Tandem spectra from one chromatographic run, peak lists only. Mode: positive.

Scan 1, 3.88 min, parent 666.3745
strong (>30%): 404.7370 662.6370 633.8799 343.0980 149.9379 650.6818 440.0603 666.3782 351.1663 664.3904 664.1954 307.1409 535.4937 339.1242 352.1750 474.1485 511.5455 664.3339 121.1520 235.1117 253.1237 351.2011 382.1997 662.3705 535.2910 663.9082 367.2169 383.0602 221.0724 349.1969 379.1668 320.0973 351.0889 353.1767 578.3035 630.2371

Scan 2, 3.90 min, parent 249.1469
strong (>30%): 249.1437 203.9941 135.0601 190.9124
medium (5-30%): 220.0883 129.0361 229.1207 179.1102 229.9916 204.1306 167.0691 193.0718 195.0626 219.0825 231.1068 155.9686 222.1245 167.1103 233.0777 232.0912 241.9948 198.0847 242.0784

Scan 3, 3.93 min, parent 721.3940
strong (>30%): 721.3909 718.9093 681.6614 687.5252 181.0474 625.6478
medium (5-30%): 314.9826 511.5359 718.8000 116.8896 451.2489 699.3810 349.2003 718.4585 345.1394 445.0131 669.8750 247.1332 382.1760 718.3721 719.1575 462.2360 719.2269 211.0930 436.1521 522.2922 203.0963 525.2531 177.1070 249.0330 365.1370 565.2057 719.3586 324.1873 408.2318 594.1865

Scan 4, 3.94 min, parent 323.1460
strong (>30%): 323.1438 321.1694 275.1607 308.1984
medium (5-30%): 307.1197 177.0355 135.1130 217.1596 239.8595 276.1554 267.1442 287.1579 321.2375 193.0769 223.1337 283.1315 173.1246 216.1021 305.2285 113.0610 283.0746 303.1596 202.0878 204.7762 209.0765 243.2561 317.0667 223.1010 232.0877 256.0833 270.9214 172.0865 276.3307
weak (<5%): 147.9193

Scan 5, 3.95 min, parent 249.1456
strong (>30%): 249.1469
medium (5-30%): 191.1398 230.0509 219.0285 201.0813 202.8860 135.0526 197.0711 225.8529 228.9744 136.0583 247.1232 119.0858 123.0805 191.0160

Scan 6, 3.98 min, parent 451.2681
strong (>30%): 449.2143 284.3111 109.0754 449.2485 111.0424 178.1332 226.9462 337.1030 241.1092 433.2533 141.0248 207.0922 441.1746 245.1125 291.1511 96.0915 223.1304 265.1273 306.1363 431.2456
medium (5-30%): 249.1425 335.1471 213.2090 249.1048 448.9805 243.1346 342.2238 353.1907 289.1339 418.2083 427.9723 156.0923 448.1585 209.1913 234.2147 379.1929

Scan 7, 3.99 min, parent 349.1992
strong (>30%): 349.1959 347.1678 265.1630 191.1124 301.0557 308.1420 167.0891 221.0688 193.0849 205.1177 233.1315 240.1582 104.9984 202.1073 333.2078 307.2656
medium (5-30%): 221.1162 342.8058 218.0753 305.0194 140.1139 237.9610 287.0765 233.0708 347.2274 235.1019 180.9227 283.2817 268.1499 281.9601 139.0768 209.1222 241.0783 258.0327 165.0781 320.1997

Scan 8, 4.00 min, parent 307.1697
strong (>30%): 305.1400 131.0491 305.1786 107.0460 173.0959 187.1167 263.9269 265.1020 147.0835 128.0565 193.1129 283.0311 233.1533 210.1457 129.0698 105.0660 292.1851
medium (5-30%): 291.1959 269.1226 305.2043 133.0642 290.1541 248.9765

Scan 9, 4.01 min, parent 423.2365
strong (>30%): 423.2350 119.0883 401.1051 207.0153 276.1588 273.2919 123.0764 418.1725 402.0663 203.0794 123.0477 281.1591 177.0567 304.1169 134.1017 199.0408 308.1461 183.1358 421.1793
medium (5-30%): 160.9894 291.0940 333.2049 407.2493 367.0870 409.1091 250.1525 403.2643 155.0896 302.1313 343.1420 386.7915 294.0388 388.1786 341.2054 383.2898

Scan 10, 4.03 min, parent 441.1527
strong (>30%): 439.2263 271.1148 232.1333 220.0673 271.0165 136.9307 425.1204 215.0764 104.9497 259.0926 313.0429 173.0881 243.0886 403.2247 287.1311 325.1917 367.1976 233.0743 267.1476 399.1464 343.1900 358.1463 423.2470 331.1445 417.1435 438.2415 351.1223 439.2629 299.0429 389.0865
medium (5-30%): 261.1792 401.1052 370.2360 398.6812 268.0593 359.0018

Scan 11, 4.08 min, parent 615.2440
strong (>30%): 441.1539 613.3498 442.1478 615.2386 546.1892 235.0958 521.6139 262.0930 437.1787 336.1463 529.9658 606.9403 480.1601 488.1614 604.5987 193.1264 613.2429
medium (5-30%): 320.1962 369.1063 406.9292 427.2562 504.1925 579.3075 359.1934 524.2264 208.0873 229.0861 284.0998 388.6774 557.2785 572.8583 206.8403 385.1305 491.7167 605.1519 337.1049

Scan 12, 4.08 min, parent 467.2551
strong (>30%): 465.2538 448.2302 147.0488 227.0722 323.0804 433.1886 422.2517 211.0956 250.0166 289.2524 275.1635 137.0562 351.1401 358.0815 164.8736 449.0396 465.1916 105.0678
medium (5-30%): 449.2463 295.1553 304.1441 179.0749 243.1347 249.1017 416.2406 447.2152 339.2260 369.2364 373.2208 433.2673 452.1703 458.8736 209.1539 349.0323 424.0491 347.1830

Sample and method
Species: Homo sapiens
Mass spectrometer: maXis
Clinical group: healthy
Method: electrospray ionization (positive), C18 reverse phase, maXis Impact
Material: skin swab
Extract: ethanol-water (1:1)
Title: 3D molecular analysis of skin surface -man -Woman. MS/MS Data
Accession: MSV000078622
